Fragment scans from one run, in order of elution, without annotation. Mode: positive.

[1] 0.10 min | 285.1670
# mz	int [%]
88.1116	3
98.9714	2
142.0842	10
155.0302	25
165.0004	5
165.0055	2
173.0377	6
181.0108	9
201.1193	12
225.0471	3
229.0989	6
240.1548	1
243.1431	6
267.0904	6
267.2103	2
268.0820	1
268.1248	2
268.1548	2
285.1702	100

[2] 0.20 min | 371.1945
# mz	int [%]
59.0620	81
129.0521	8
166.9503	7
268.9732	18
371.1932	100

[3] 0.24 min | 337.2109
# mz	int [%]
59.0620	100
279.0886	5
337.2080	56

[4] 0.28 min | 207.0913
# mz	int [%]
59.0605	5
65.0408	10
89.0599	8
124.9380	9
148.1106	20
151.0266	41
165.0957	22
165.9559	100
189.1257	6
190.0264	29
190.0987	35
207.0898	69

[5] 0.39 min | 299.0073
# mz	int [%]
130.9368	6
135.0016	100
186.9991	7
217.0017	8
217.0803	23
299.0091	55

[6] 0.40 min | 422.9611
# mz	int [%]
64.9769	2
104.9928	22
186.9930	34
258.9520	7
258.9648	3
259.0042	2
340.9688	5
341.1650	3
341.2315	3
363.1300	2
363.2618	2
422.9636	100

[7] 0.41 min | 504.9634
# mz	int [%]
59.0637	8
104.9906	24
135.0105	4
149.0258	8
186.9933	69
226.1072	4
227.0382	5
227.0949	7
227.1266	20
258.9492	17
259.1405	6
268.1525	9
268.9987	96
301.1365	10
301.1525	5
302.1483	5
302.9523	6
341.1291	5
360.9399	5
422.9635	100
422.9897	19
423.2716	6
443.1497	9
444.9773	24
470.3520	6

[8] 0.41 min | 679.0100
# mz	int [%]
89.0608	6
186.9920	20
268.9863	38
269.0009	67
307.1566	16
317.1132	5
350.9967	6
360.9641	6
401.1299	30
401.1879	6
433.0051	52
433.0163	31
515.0118	100
528.8853	14
558.9957	49
591.0853	14
597.0194	14
618.9471	59
626.3519	7

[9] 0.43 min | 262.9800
# mz	int [%]
82.9997	3
101.0104	7
104.9924	25
105.0290	4
132.1386	24
142.0854	2
142.9422	5
143.0156	3
143.0570	18
164.9170	6
180.9776	5
186.1116	3
187.0939	5
203.0831	4
203.1113	11
203.1387	2
220.9635	3
227.1269	4
228.1698	9
246.1260	1
246.1459	3
262.9792	100

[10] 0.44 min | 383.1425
# mz	int [%]
301.1392	100
383.1416	10

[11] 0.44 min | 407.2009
# mz	int [%]
105.0710	8
123.0416	6
129.0484	7
129.1015	19
301.1377	100
390.1872	42
390.2073	8

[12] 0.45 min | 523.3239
# mz	int [%]
89.1175	1
137.0741	3
147.0473	1
279.1481	1
365.2575	2
409.1560	7
409.1751	1
410.1657	25
463.2968	9
463.3183	1
506.2261	1
523.3229	100

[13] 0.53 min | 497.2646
# mz	int [%]
111.0504	9
111.0909	100
256.9691	7
261.0450	7
377.1274	16
387.1714	12
409.1547	5
409.1714	12
437.1699	7
437.1988	11
480.2465	8
480.3005	10

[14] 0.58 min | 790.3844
# mz	int [%]
105.0695	5
267.1191	7
387.1799	100
404.2055	68
790.3815	28

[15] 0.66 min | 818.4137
# mz	int [%]
119.0873	7
281.1428	7
387.1772	30
404.1905	5
404.2065	8
415.2116	100
432.2401	58
818.4205	15

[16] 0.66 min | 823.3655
# mz	int [%]
409.1586	32
437.1922	100
823.3752	45

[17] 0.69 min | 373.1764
# mz	int [%]
59.0623	59
88.1108	6
128.9544	3
270.9760	5
271.9370	11
291.1111	2
313.0381	3
354.9382	4
355.2747	5
356.1166	3
356.2237	3
356.2761	5
373.1790	100

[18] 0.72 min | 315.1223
# mz	int [%]
86.0977	12
88.1129	12
91.0562	8
92.0578	6
98.9788	5
105.0354	16
149.0273	6
149.0582	100
150.0277	14
151.0311	6
187.1086	8
194.9587	10
220.1091	9
256.1249	7
256.9607	13
297.2513	6
298.1419	8
298.2552	4
298.2862	11

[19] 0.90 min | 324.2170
# mz	int [%]
59.0667	3
115.0736	4
149.0211	51
205.0869	20
279.0839	6
279.1004	3
279.1599	43
279.1920	9
282.1931	11
289.1637	13
289.2009	4
307.1946	6
324.2207	100

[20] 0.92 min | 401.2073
# mz	int [%]
59.0624	40
88.1129	15
89.1151	5
128.9537	5
214.9452	5
236.9361	3
296.9580	6
300.1554	4
335.1245	5
341.0976	7
348.1819	2
383.3103	4
384.3147	3
401.2097	100

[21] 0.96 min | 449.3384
# mz	int [%]
59.0631	100
88.1158	6
171.1471	19
326.9187	6
344.9159	19
404.9831	5
414.2841	5
431.3426	9
432.1813	9

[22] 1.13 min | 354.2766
# mz	int [%]
88.1128	68
95.0847	3
103.0753	7
175.1313	9
209.1833	4
221.1175	4
247.9251	3
253.1029	5
271.1095	4
271.9410	3
273.2550	4
309.2256	5
312.1849	4
319.2240	3
319.2614	3
319.2999	4
336.2427	6
336.3201	11
337.2242	4
337.2427	6
337.3103	10
354.2813	100

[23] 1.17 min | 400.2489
# mz	int [%]
88.1118	100
271.1510	10
383.2796	18
400.2480	63

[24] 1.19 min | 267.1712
# mz	int [%]
62.9311	4
80.9736	5
98.9842	100
149.0242	5
150.0191	4
155.0451	25
164.9549	79
184.1478	7
184.1791	28
211.1049	24

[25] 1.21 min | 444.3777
# mz	int [%]
57.0713	1
59.0624	31
88.1093	2
89.0567	4
102.1283	3
121.0584	2
121.0662	1
132.1430	5
139.1118	3
166.0895	3
166.1022	2
185.1171	2
211.1929	3
277.2094	3
297.2409	4
301.1377	7
315.1811	33
315.2549	15
391.2846	4
399.2467	3
409.3083	4
427.3020	33
427.3337	10
427.3645	7
427.3803	5
427.4008	3
444.3765	100

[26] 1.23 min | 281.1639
# mz	int [%]
149.0224	52
150.0256	75
151.0279	100
205.0834	4
206.0875	9
207.0901	17
281.1638	24

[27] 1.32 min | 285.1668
# mz	int [%]
59.0633	2
98.9731	3
100.0379	3
102.0929	1
142.0855	8
155.0299	18
161.1009	1
165.0030	8
173.0437	1
181.0140	9
184.0958	2
201.1199	6
211.1007	1
211.1355	1
225.0186	2
225.0681	2
229.1011	12
241.0740	1
243.1296	2
243.1708	1
249.1599	2
250.1947	2
267.2419	1
267.2682	1
268.1202	2
268.1452	2
268.1790	2
285.1681	100

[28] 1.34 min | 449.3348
# mz	int [%]
59.0620	34
88.1108	4
171.1109	1
171.1569	1
342.9944	2
344.9431	3
388.9518	2
389.2412	3
414.1130	1
449.3387	100

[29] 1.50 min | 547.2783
# mz	int [%]
59.0633	12
119.0832	1
119.0906	1
209.1027	1
247.1998	1
269.1385	2
269.2092	1
291.2293	1
292.2370	2
301.1369	1
336.2586	1
380.9157	2
403.2292	1
404.2227	1
404.2462	2
442.9253	1
448.3420	1
486.8414	1
486.9492	2
487.1716	1
503.2745	1
512.3120	1
512.3893	1
512.3995	3
529.3695	1
530.3746	14
530.4340	2
547.2800	100

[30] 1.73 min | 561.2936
# mz	int [%]
59.0623	9
88.1115	6
179.1047	1
185.0782	1
283.1123	2
283.2251	6
283.2420	1
301.1281	2
358.1721	1
377.0280	1
397.2828	2
398.2945	3
438.9326	1
454.9675	1
456.9721	3
501.0220	1
501.1946	1
501.2811	2
526.3914	3
526.8918	1
544.3590	1
544.4100	1
544.4364	1
561.2979	100

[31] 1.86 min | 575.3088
# mz	int [%]
59.0618	7
149.0219	34
150.0249	9
205.0852	22
206.0887	12
279.1591	41
280.1635	39
296.1853	2
297.1895	3
297.2343	3
411.3049	2
452.2341	2
473.2559	2
532.3344	3
540.4272	2
554.3333	2
575.3149	100

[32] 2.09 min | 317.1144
# mz	int [%]
70.0762	5
98.9710	3
109.0956	3
128.9513	4
256.9641	64
258.2538	8
282.2501	11
298.9561	11
300.1995	20
317.1131	100

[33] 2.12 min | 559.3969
# mz	int [%]
59.0637	10
113.0658	1
281.1367	2
291.1713	2
352.9109	2
373.8859	1
409.8892	1
412.3142	6
524.3035	1
524.4473	3
525.8866	1
539.8489	1
559.3923	100

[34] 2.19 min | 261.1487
# mz	int [%]
54.9866	12
98.9742	100
99.9792	31
123.0782	6
124.1178	5
140.0026	40
141.0036	19
158.0507	7
158.9954	29
159.0329	30
160.0365	31
201.0152	6
201.0592	21
219.1444	6
226.1852	21
244.1100	4
244.1230	8

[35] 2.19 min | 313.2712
# mz	int [%]
91.0535	86
149.0219	100
205.0844	35
239.0742	5

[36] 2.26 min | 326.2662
# mz	int [%]
88.0764	4
88.1130	16
155.0302	15
183.0996	14
229.1039	11
264.2659	6
266.1504	5
285.1666	100
308.2581	38
309.2278	38
309.2795	7
326.2684	84

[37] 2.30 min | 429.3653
# mz	int [%]
59.0626	56
295.1961	3
369.2025	3
429.3686	100

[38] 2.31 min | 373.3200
# mz	int [%]
59.0612	73
60.0870	14
111.0458	45
112.0462	49
113.0444	29
129.0491	28
129.0581	28
130.0557	49
131.0551	46
149.0698	23
166.9518	8
243.1883	10
263.2345	100
271.9435	91
356.0962	47
356.1205	41
356.2267	23
356.3291	70

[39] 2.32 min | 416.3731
# mz	int [%]
59.0625	3
83.0466	3
88.1124	7
101.0574	2
102.1256	3
109.1044	3
111.0394	7
129.0538	20
138.0544	4
157.0819	3
175.0112	9
175.0224	4
255.1938	6
292.8817	3
296.1966	2
299.1610	6
311.2679	3
367.3163	4
371.3199	8
381.3311	40
398.2983	3
399.2585	19
399.2854	4
399.3495	43
416.3750	100

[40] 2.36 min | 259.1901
# mz	int [%]
59.0632	8
88.1098	5
98.9751	56
123.0456	4
127.0831	4
128.9515	9
130.0864	9
138.9653	7
157.1297	6
157.9678	8
158.0116	100
169.0786	5
175.1304	10
199.0503	5
199.0772	4
200.1288	14
241.1731	6
242.1382	18

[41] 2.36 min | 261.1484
# mz	int [%]
54.9872	5
98.9752	100
99.9778	33
133.1027	4
139.9997	36
141.0005	13
141.0118	5
141.0358	11
147.0759	4
158.9969	25
159.0299	38
159.9978	24
160.0086	5
160.0337	16
200.0173	7
201.0236	17
201.0553	7
201.0669	4
226.1619	5
226.1738	9
243.1234	9
244.1888	9

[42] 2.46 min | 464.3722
# mz	int [%]
74.0974	49
88.1148	3
171.1350	17
302.1480	4
343.0052	4
381.2165	3
429.0856	2
431.0877	6
464.3750	100

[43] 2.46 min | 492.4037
# mz	int [%]
102.1277	100
251.0432	12
307.1098	13
363.1713	43
369.0100	4
419.2341	30
475.2968	62
492.4035	67

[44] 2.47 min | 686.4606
# mz	int [%]
149.0218	32
167.0325	9
205.0838	8
279.1584	33
391.2826	100

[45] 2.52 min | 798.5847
# mz	int [%]
149.0225	16
167.0339	6
279.1608	8
391.2842	100
408.3092	5
798.5888	16

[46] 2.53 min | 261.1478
# mz	int [%]
54.9882	7
98.9744	100
99.9761	20
140.0002	24
140.0369	5
141.0053	18
158.9993	18
159.0297	13
160.0020	13
160.0372	26
191.0807	5
200.9524	4
201.0241	17
201.0627	24
202.1065	5
220.0582	10
220.0932	6
226.1544	6
226.1772	6
226.1895	5
244.1912	4

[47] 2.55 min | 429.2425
# mz	int [%]
59.0631	18
88.1130	1
128.9510	1
236.9438	1
262.8755	1
285.1840	1
295.1934	2
308.9290	1
309.0431	2
324.9227	1
328.0769	2
368.8669	1
383.3369	1
385.0159	1
385.1787	1
394.3436	1
411.2808	2
412.1732	4
412.2087	1
412.3199	2
412.3471	1
429.2408	100

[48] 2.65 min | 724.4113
# mz	int [%]
88.1120	12
413.2592	1
724.4107	100

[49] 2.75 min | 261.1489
# mz	int [%]
54.9860	4
98.9745	100
99.0082	6
99.9771	30
139.9998	24
141.0042	38
141.0446	12
158.9951	18
159.0336	10
159.9988	25
160.0355	18
184.8999	5
200.0490	33
201.0061	6
201.0298	8
201.0632	20
219.0849	5
220.0966	6
244.1531	4

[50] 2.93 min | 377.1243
# mz	int [%]
98.9738	5
149.0226	8
217.0531	9
256.9637	100
261.0432	13
317.0176	6
342.3065	13
360.3154	9
377.1240	33

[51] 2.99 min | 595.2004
# mz	int [%]
59.0621	19
301.1403	3
317.1134	10
317.2054	3
413.2637	2
488.0534	1
535.1143	4
535.1910	1
535.2726	1
535.3401	3
595.2023	100

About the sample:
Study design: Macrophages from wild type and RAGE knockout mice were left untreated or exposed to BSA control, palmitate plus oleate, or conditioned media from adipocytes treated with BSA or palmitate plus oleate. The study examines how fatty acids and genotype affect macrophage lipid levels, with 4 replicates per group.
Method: QTOF positive mode
Material: lipid standards
Run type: standard
Title: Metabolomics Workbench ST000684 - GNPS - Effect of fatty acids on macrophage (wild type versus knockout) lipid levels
